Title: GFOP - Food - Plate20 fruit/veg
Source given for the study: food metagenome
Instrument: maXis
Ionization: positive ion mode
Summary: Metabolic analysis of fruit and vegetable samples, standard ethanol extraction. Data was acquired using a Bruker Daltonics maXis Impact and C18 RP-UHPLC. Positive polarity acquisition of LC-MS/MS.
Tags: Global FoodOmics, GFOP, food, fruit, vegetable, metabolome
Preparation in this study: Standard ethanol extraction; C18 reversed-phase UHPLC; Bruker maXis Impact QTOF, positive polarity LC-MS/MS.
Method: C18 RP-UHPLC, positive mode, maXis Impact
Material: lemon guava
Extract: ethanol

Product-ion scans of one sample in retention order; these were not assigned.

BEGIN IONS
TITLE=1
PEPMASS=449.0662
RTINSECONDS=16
365.105 100
203.053 53
381.079 19
366.112 16
268.947 15
185.041 13
135.004 10
263.063 9
183.055 6
192.056 5
382.078 4
143.026 4
191.038 4
293.072 4
161.029 4
200.042 4
367.109 4
150.982 3
104.072 3
163.059 3
END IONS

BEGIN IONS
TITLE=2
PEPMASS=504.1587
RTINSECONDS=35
504.157 100
376.101 43
345.133 27
327.120 18
459.144 16
377.105 14
487.135 9
END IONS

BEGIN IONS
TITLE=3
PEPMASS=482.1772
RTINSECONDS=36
146.060 100
188.071 82
174.054 59
191.080 49
216.065 39
233.092 23
277.034 18
147.068 16
275.102 15
189.075 14
320.121 14
130.051 14
302.117 13
217.071 11
303.097 9
192.082 8
362.134 8
153.015 8
317.115 8
192.068 8
303.017 7
345.019 7
321.127 7
212.067 7
274.116 6
344.121 6
102.053 6
278.039 5
END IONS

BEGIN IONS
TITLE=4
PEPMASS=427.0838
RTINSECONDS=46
225.037 100
226.039 14
243.050 4
END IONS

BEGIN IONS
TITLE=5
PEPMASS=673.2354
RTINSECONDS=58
188.071 100
307.091 69
349.102 50
205.097 39
216.064 21
189.074 17
146.060 16
469.148 15
289.080 14
308.097 12
261.083 10
174.055 8
134.044 7
192.066 6
350.102 6
331.091 6
206.100 5
265.028 5
373.102 4
433.119 4
END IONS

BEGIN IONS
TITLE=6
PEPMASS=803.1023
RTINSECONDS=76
277.034 100
303.016 21
278.037 15
304.018 4
785.080 3
321.027 3
465.072 3
279.040 2
259.023 2
387.035 2
644.012 2
429.049 2
466.071 1
447.050 1
786.084 1
448.060 1
185.037 1
345.027 1
END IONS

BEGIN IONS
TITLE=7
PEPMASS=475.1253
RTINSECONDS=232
303.049 100
151.038 56
139.038 27
303.086 23
285.076 23
123.044 17
277.033 17
163.038 15
173.045 11
304.052 10
152.042 9
304.090 7
145.013 7
185.045 7
207.066 6
278.037 6
289.038 6
323.081 6
193.048 5
164.043 5
147.044 5
157.014 4
286.078 4
175.036 4
173.020 4
END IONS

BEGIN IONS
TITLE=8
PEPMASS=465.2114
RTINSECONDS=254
303.048 100
153.017 43
167.071 24
189.090 22
361.163 18
181.086 17
161.062 17
304.056 16
360.155 13
317.139 9
311.128 8
305.055 7
285.112 7
315.122 6
279.104 6
329.139 6
346.137 6
155.070 5
177.089 5
253.088 5
182.090 5
207.098 5
316.132 5
331.150 4
END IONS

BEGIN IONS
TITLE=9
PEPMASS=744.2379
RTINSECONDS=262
153.018 100
181.051 22
237.111 18
587.135 16
573.159 10
351.030 9
154.022 9
315.072 9
395.131 7
297.056 5
171.028 5
223.098 4
413.141 4
396.136 3
435.122 3
127.036 3
565.160 3
238.114 2
225.071 2
588.134 2
END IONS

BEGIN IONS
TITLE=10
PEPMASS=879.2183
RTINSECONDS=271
153.018 100
237.112 31
181.048 24
315.070 14
297.062 13
154.020 12
171.028 10
565.157 5
238.114 4
298.062 3
182.052 3
413.145 3
316.075 2
433.139 2
395.131 2
END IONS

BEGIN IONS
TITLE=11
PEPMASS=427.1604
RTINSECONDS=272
181.049 100
251.128 11
182.053 11
263.128 4
261.037 4
303.122 2
233.041 2
409.154 2
179.034 2
247.058 2
193.051 2
183.057 2
252.131 2
153.054 2
205.047 2
221.043 1
219.064 1
391.140 1
275.057 1
321.062 1
END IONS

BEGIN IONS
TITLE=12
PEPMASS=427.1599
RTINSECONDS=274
181.049 100
182.053 12
251.127 12
261.036 3
263.128 3
303.126 2
233.044 2
193.054 2
179.034 2
275.134 2
321.058 2
153.054 2
205.049 2
221.046 1
219.064 1
339.078 1
311.074 1
247.061 1
331.116 1
409.149 1
277.071 1
321.130 1
223.061 1
END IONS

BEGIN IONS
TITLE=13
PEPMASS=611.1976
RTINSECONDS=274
609.230 100
412.149 28
611.198 13
413.158 11
449.143 6
199.023 5
382.140 5
167.071 4
397.131 4
435.156 3
394.136 3
609.149 3
273.109 3
425.167 3
414.156 3
END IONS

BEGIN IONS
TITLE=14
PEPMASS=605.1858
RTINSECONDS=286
207.065 100
175.039 59
208.067 15
181.049 14
412.152 13
147.043 9
176.043 6
END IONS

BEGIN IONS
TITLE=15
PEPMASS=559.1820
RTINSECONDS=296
147.043 100
181.049 20
261.111 17
148.047 14
291.127 13
357.138 10
153.019 7
119.050 7
339.124 6
237.109 5
END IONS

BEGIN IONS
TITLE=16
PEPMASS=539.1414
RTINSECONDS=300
153.018 100
207.067 14
297.060 11
225.078 11
171.028 10
154.022 9
315.071 4
421.150 4
125.024 3
127.040 3
155.021 3
97.028 2
END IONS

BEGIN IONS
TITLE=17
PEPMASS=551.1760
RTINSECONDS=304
153.019 100
181.049 24
171.028 14
297.062 12
167.035 11
237.119 8
315.076 7
154.022 6
127.039 4
END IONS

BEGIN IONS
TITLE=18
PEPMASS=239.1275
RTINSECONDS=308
239.128 100
181.051 79
165.055 34
137.058 19
197.079 19
182.056 14
179.037 14
153.054 9
109.064 7
237.116 5
125.021 5
151.076 5
165.011 5
180.026 5
END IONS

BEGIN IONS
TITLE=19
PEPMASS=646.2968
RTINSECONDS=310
337.117 100
490.197 96
613.267 94
450.202 72
491.205 71
492.206 48
522.223 37
325.120 37
460.184 32
614.269 32
448.186 31
166.085 28
449.197 27
138.091 27
204.065 24
338.124 24
461.194 24
474.202 23
523.232 22
463.208 21
462.200 20
493.221 20
478.198 19
297.123 19
327.136 18
451.207 18
285.121 16
432.192 14
END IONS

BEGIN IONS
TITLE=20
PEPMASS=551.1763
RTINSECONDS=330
181.049 100
153.018 66
237.113 22
182.051 10
171.028 8
154.021 5
327.118 5
297.060 5
238.114 5
237.063 3
179.034 3
END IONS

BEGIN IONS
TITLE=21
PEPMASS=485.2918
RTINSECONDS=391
195.029 100
265.105 22
196.030 11
147.116 5
209.039 4
233.041 4
END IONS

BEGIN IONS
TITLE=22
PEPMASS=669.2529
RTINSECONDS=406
622.030 100
181.050 20
623.036 12
237.112 12
339.158 7
540.006 3
283.092 3
271.092 2
182.054 2
415.975 1
624.046 1
558.013 1
END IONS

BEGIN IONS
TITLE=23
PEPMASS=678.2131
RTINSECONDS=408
408.130 100
409.131 25
352.066 19
316.084 7
334.054 6
317.081 6
348.109 4
END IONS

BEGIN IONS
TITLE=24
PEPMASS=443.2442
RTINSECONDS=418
195.027 100
196.034 18
265.108 13
266.112 4
443.246 3
END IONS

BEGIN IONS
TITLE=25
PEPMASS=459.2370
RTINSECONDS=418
195.029 100
265.107 17
196.032 10
177.124 6
217.194 5
135.118 3
266.110 3
133.103 2
119.082 2
233.046 2
121.099 2
223.088 2
181.054 2
197.031 2
END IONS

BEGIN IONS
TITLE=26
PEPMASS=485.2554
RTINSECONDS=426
195.029 100
313.274 18
196.031 11
194.999 10
251.092 9
149.132 8
251.132 5
END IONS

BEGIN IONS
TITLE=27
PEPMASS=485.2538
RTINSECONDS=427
195.029 100
265.109 17
313.276 10
251.091 9
149.134 8
196.032 7
266.113 5
247.096 4
193.013 4
END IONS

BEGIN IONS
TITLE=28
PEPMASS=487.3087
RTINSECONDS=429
195.028 100
265.108 17
196.032 11
251.092 10
149.133 9
321.282 6
266.107 5
233.084 4
187.034 3
275.093 3
209.047 3
287.266 3
217.160 3
END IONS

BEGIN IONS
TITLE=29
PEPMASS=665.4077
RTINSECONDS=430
622.028 100
177.054 28
623.032 13
540.012 6
145.030 6
189.163 5
195.066 5
247.169 4
201.163 4
453.335 3
187.148 3
435.324 3
407.333 3
217.159 2
161.131 2
177.167 2
389.324 2
END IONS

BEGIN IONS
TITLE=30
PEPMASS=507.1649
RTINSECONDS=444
325.143 100
271.096 80
179.033 39
221.081 36
283.097 25
195.029 22
326.147 21
272.099 15
131.049 10
167.034 9
222.083 6
197.045 6
284.101 5
237.076 4
180.035 3
196.034 3
327.152 2
273.102 2
103.054 1
195.063 1
END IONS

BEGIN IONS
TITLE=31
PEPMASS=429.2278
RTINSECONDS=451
195.029 100
223.097 50
205.085 31
196.032 12
251.091 11
151.077 6
193.013 5
224.101 5
167.035 5
206.091 4
251.124 3
209.043 3
123.082 3
233.114 3
131.083 2
119.085 2
203.055 2
149.098 2
END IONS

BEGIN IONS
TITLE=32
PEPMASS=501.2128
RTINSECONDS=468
237.112 100
181.050 79
219.101 47
195.027 29
238.116 18
220.104 11
251.130 7
182.051 7
233.116 5
203.051 4
177.051 4
265.109 3
177.090 3
196.033 3
195.063 3
181.001 3
183.056 3
END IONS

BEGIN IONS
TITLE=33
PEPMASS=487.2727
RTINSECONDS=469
195.028 100
485.361 27
181.050 21
237.107 16
196.029 16
251.094 12
265.109 11
219.099 6
203.053 5
END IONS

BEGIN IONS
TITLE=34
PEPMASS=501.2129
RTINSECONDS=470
237.111 100
219.102 45
181.049 19
238.114 17
195.028 10
220.105 7
251.127 5
177.054 4
182.053 4
177.091 3
203.052 2
265.103 2
191.108 2
237.063 2
195.066 2
204.079 1
233.118 1
234.118 1
163.072 1
145.106 1
173.102 1
END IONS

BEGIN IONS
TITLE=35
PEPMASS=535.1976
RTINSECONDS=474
353.175 100
271.095 82
283.097 38
354.179 33
179.034 26
195.028 17
272.097 15
249.116 11
167.032 9
131.051 8
284.095 5
END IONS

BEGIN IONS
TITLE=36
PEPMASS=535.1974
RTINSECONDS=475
353.174 100
271.095 76
283.096 39
179.034 39
354.178 28
249.112 17
195.028 17
272.100 15
167.034 8
131.047 8
284.101 7
180.037 5
355.183 4
265.104 4
250.113 3
273.097 3
197.041 2
241.083 2
END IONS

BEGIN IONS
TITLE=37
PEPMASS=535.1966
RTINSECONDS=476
353.175 100
271.096 86
179.034 36
283.096 35
354.179 25
195.027 19
249.112 19
272.100 17
284.100 8
167.033 8
131.048 7
197.045 5
196.032 4
250.117 4
180.038 3
273.102 3
355.182 3
265.106 3
132.051 2
91.055 2
193.050 1
241.087 1
353.084 1
285.106 1
END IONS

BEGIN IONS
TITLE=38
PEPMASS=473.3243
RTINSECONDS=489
195.029 100
251.126 66
233.120 27
251.090 13
196.032 13
252.129 10
237.077 7
149.129 5
234.119 5
END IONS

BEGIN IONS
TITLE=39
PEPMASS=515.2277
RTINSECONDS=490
251.127 100
233.116 47
252.132 18
181.051 13
165.055 11
234.120 4
253.134 3
191.071 3
265.111 3
195.026 3
END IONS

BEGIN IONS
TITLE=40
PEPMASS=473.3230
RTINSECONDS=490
251.126 100
195.029 74
233.117 23
252.132 14
165.055 10
234.122 10
149.136 5
196.034 5
253.137 4
END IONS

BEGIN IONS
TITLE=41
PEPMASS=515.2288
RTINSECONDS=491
251.127 100
233.116 51
252.131 17
181.050 12
165.055 10
195.028 9
234.121 7
191.069 4
177.054 2
182.053 2
253.134 2
166.060 1
265.107 1
END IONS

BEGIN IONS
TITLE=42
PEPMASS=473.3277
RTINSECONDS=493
251.128 100
233.117 49
195.028 37
252.130 12
196.033 8
149.135 8
165.054 7
234.121 6
251.048 5
END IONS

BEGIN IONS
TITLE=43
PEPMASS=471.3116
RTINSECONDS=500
195.028 100
251.128 30
363.173 27
251.091 23
251.045 16
307.114 15
196.032 12
233.115 10
237.074 5
END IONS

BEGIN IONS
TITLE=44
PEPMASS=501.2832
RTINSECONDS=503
195.028 100
237.112 46
181.049 29
219.102 17
265.107 14
238.114 9
196.033 8
149.133 4
END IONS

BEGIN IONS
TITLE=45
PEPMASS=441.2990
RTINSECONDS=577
237.112 100
219.101 57
195.028 22
238.114 18
237.076 11
177.052 9
220.104 8
177.092 5
181.048 5
END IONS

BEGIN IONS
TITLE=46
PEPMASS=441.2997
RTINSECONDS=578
237.112 100
219.102 47
238.114 17
195.031 12
237.078 11
181.045 5
93.069 5
220.109 4
END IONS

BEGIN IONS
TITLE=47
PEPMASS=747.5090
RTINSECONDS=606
575.502 100
576.506 44
148.998 35
184.072 34
573.485 20
603.531 19
313.272 15
572.476 14
239.235 13
577.510 13
574.496 12
745.462 10
621.472 8
135.117 8
467.252 7
337.269 7
602.529 7
95.085 7
622.490 7
314.279 5
605.550 5
623.510 5
606.556 5
599.502 5
123.118 5
625.506 5
END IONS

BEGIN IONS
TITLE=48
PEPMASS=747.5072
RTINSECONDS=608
575.504 100
576.510 37
184.074 27
148.996 22
603.538 17
621.480 12
622.487 12
573.483 11
313.274 11
577.509 10
601.510 8
239.237 8
572.477 8
263.234 7
745.480 7
599.488 6
600.505 5
574.491 5
605.561 5
467.256 5
625.512 5
150.000 4
604.528 4
135.112 4
337.268 3
END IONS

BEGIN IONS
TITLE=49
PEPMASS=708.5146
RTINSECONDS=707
607.391 100
663.454 93
551.330 86
495.266 68
664.457 57
608.395 53
552.333 37
496.273 23
609.401 18
439.203 12
665.461 11
553.334 8
708.511 5
497.269 4
610.406 4
495.196 4
END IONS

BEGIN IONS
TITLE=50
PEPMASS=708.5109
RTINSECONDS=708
551.330 100
607.393 86
663.453 68
495.265 65
664.456 34
608.396 31
552.334 26
496.269 18
439.207 11
665.464 8
553.336 8
686.453 7
609.404 7
686.794 5
END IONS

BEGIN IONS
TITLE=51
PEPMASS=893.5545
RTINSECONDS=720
539.242 100
893.555 41
540.245 37
615.260 29
616.262 11
541.253 5
583.232 4
614.249 2
617.261 2
538.242 2
542.255 2
539.142 2
226.949 2
570.275 1
584.239 1
END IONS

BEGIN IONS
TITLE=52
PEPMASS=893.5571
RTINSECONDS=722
539.242 100
893.556 44
615.258 36
540.245 34
616.261 15
541.247 9
614.253 4
583.235 4
584.241 3
617.261 2
538.228 2
542.252 2
555.232 2
570.261 1
END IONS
